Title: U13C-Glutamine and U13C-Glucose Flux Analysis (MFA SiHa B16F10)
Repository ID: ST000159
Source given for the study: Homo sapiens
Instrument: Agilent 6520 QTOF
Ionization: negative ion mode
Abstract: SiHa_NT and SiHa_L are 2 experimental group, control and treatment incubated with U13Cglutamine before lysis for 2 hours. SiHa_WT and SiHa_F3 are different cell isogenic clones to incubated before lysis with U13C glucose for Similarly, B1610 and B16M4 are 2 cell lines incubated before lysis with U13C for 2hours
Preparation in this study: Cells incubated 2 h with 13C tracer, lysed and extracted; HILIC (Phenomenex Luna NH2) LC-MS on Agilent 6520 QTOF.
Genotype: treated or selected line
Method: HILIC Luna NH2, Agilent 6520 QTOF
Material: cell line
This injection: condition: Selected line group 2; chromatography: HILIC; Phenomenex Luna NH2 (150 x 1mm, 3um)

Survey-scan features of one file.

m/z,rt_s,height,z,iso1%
263.070,860,1.1e3,-,-
271.097,861,1.7e3,-,-
310.903,861,1.7e3,-,-
260.024,861,1.4e3,-,-
286.911,861,1.0e3,-,-
325.029,862,1.2e3,-,-
983.008,862,1.2e3,-,-
233.048,863,2.6e3,-,-
146.038,865,1.4e3,-,-
186.972,866,1.1e3,-,-
441.134,867,1.1e3,-,-
227.203,868,1.4e3,-,-
291.093,868,1.2e3,-,-
345.087,868,1.2e3,-,-
227.202,869,1.2e3,-,-
174.060,870,2.6e3,-,-
253.022,870,2.5e3,-,-
236.924,870,1.4e3,-,-
405.162,871,1.7e3,-,-
271.100,871,1.6e3,-,-
291.102,871,1.4e3,-,-
285.050,871,1.3e3,-,-
146.102,871,1.2e3,-,-
218.912,873,2.2e3,-,-
350.009,873,1.1e3,-,-
322.012,874,2.2e3,-,-
399.988,874,2.2e3,-,-
296.886,874,1.3e3,-,-
242.946,874,1.3e3,-,-
484.101,874,1.1e3,-,-
340.915,874,1.1e3,-,-
318.148,874,1.1e3,-,-
200.902,875,1.9e3,-,-
233.923,875,1.9e3,-,-
249.035,875,1.3e3,-,-
443.115,875,1.3e3,1,36
357.170,875,1.0e3,-,-
243.083,876,3.2e3,-,-
152.013,876,2.7e3,-,-
123.994,877,2.9e3,-,-
154.063,877,1.3e3,-,-
420.013,877,1.1e3,-,-
183.064,877,1.1e3,-,-
196.930,878,2.9e3,-,-
274.905,878,2.4e3,-,-
288.920,878,2.2e3,-,-
271.097,878,1.7e3,-,-
328.164,878,1.5e3,-,-
384.016,878,1.3e3,-,-
561.072,879,3.0e3,1,28
644.179,879,2.8e3,1,22
288.922,879,2.5e3,-,-
118.954,879,2.2e3,-,-
178.975,879,2.1e3,-,-
449.109,879,2.1e3,-,-
146.041,879,2.0e3,-,-
583.054,879,1.7e3,1,28
688.144,879,1.4e3,-,-
425.147,879,1.1e3,-,-
471.090,879,1.1e3,-,-
280.040,880,2.8e3,-,-
255.233,880,1.7e3,-,-
198.914,880,1.3e3,-,-
543.069,880,1.2e3,-,-
415.989,880,1.1e3,-,-
235.181,880,1.1e3,-,-
297.105,881,1.8e3,-,-
548.192,881,1.7e3,-,-
240.955,881,1.6e3,-,-
236.922,881,1.4e3,-,-
527.069,881,1.4e3,-,-
173.107,881,1.2e3,-,-
666.160,882,1.1e3,-,-
277.127,883,1.7e3,-,-
358.015,883,1.6e3,-,-
278.936,883,1.2e3,-,-
358.113,884,2.2e3,-,-
379.994,884,1.5e3,-,-
459.305,884,1.0e3,-,-
258.916,885,2.2e3,-,-
306.065,885,1.7e3,-,-
146.038,885,1.5e3,-,-
390.137,885,1.2e3,-,-
461.284,885,1.1e3,-,-
234.922,886,2.1e3,-,-
214.936,886,1.9e3,-,-
348.889,886,1.6e3,-,-
276.125,886,1.1e3,-,-
416.269,887,1.8e3,-,-
201.071,890,1.4e3,-,-
193.055,891,1.5e3,-,-
235.183,891,1.0e3,-,-
334.143,891,1.0e3,-,-
291.112,892,1.5e3,-,-
304.170,892,1.1e3,-,-
345.092,892,1.0e3,-,-
449.287,893,1.3e3,-,-
292.125,894,2.0e3,-,-
233.045,894,2.0e3,-,-
289.062,894,1.7e3,-,-
263.004,895,2.5e3,-,-
285.048,895,1.7e3,-,-
433.293,895,1.6e3,-,-
461.289,895,1.2e3,-,-
285.050,897,1.7e3,-,-
124.964,897,1.4e3,-,-
146.034,898,1.4e3,-,-
432.264,898,1.2e3,-,-
271.100,899,1.9e3,-,-
261.128,899,1.2e3,-,-
150.936,899,1.1e3,-,-
255.023,899,1.1e3,-,-
177.039,900,1.8e3,-,-
314.028,901,1.7e3,-,-
325.024,901,1.7e3,1,34
274.890,901,1.4e3,-,-
193.057,901,1.2e3,-,-
275.110,902,1.7e3,-,-
274.057,902,1.2e3,-,-
233.048,903,2.8e3,-,-
232.065,903,1.3e3,-,-
258.040,903,1.0e3,-,-
253.021,904,2.7e3,-,-
247.048,904,2.6e3,-,-
235.180,904,1.1e3,-,-
118.959,904,1.1e3,-,-
447.273,905,1.3e3,-,-
294.897,906,1.8e3,-,-
249.034,906,1.3e3,-,-
150.933,906,1.2e3,-,-
198.960,906,1.1e3,-,-
195.037,908,1.5e3,-,-
473.287,908,1.4e3,-,-
318.149,908,1.1e3,-,-
196.994,909,1.9e3,-,-
294.894,909,1.9e3,-,-
239.017,909,1.5e3,-,-
146.031,909,1.4e3,-,-
193.054,910,1.3e3,-,-
304.063,910,1.1e3,-,-
314.024,911,2.1e3,-,-
288.911,911,1.6e3,-,-
227.202,912,1.1e3,-,-
192.902,912,1.1e3,-,-
318.144,912,1.1e3,-,-
277.118,912,1.1e3,-,-
154.027,914,1.8e3,-,-
265.148,915,1.3e3,-,-
442.114,916,3.0e3,-,-
146.034,916,1.3e3,-,-
371.244,916,1.2e3,-,-
277.113,916,1.1e3,-,-
234.923,917,3.3e3,-,-
475.299,917,1.3e3,-,-
286.912,918,3.0e3,-,-
210.924,918,1.7e3,-,-
333.076,919,2.7e3,-,-
273.093,920,2.7e3,-,-
208.069,920,1.2e3,-,-
417.217,920,1.1e3,-,-
387.997,920,1.1e3,-,-
659.131,920,1.1e3,-,-
275.104,921,2.9e3,-,-
343.213,921,2.4e3,1,28
154.030,921,1.5e3,-,-
160.008,921,1.4e3,-,-
177.035,922,2.8e3,-,-
372.024,922,1.9e3,-,-
247.051,922,1.9e3,-,-
366.016,922,1.8e3,-,-
635.144,922,1.7e3,-,-
128.036,922,1.6e3,-,-
261.125,922,1.1e3,-,-
345.031,922,1.1e3,-,-
640.158,922,1.1e3,-,-
637.148,923,1.9e3,1,59
432.256,923,1.7e3,-,-
372.021,923,1.6e3,-,-
312.899,923,1.2e3,-,-
667.190,924,2.1e3,1,37
208.935,925,2.1e3,-,-
641.207,926,2.3e3,1,43
346.040,926,2.0e3,-,-
276.102,926,1.9e3,-,-
1029.437,926,1.6e3,1,51
325.026,926,1.4e3,-,-
228.099,926,1.1e3,-,-
277.114,926,1.1e3,-,-
352.047,927,3.0e3,-,-
344.034,927,2.8e3,-,-
214.917,927,1.9e3,-,-
351.044,927,1.8e3,-,-
396.866,927,1.8e3,-,-
274.885,927,1.4e3,-,-
318.077,927,1.0e3,-,-
313.094,928,1.5e3,-,-
216.920,928,1.5e3,-,-
137.937,928,1.3e3,-,-
196.994,929,1.5e3,-,-
405.165,929,1.4e3,-,-
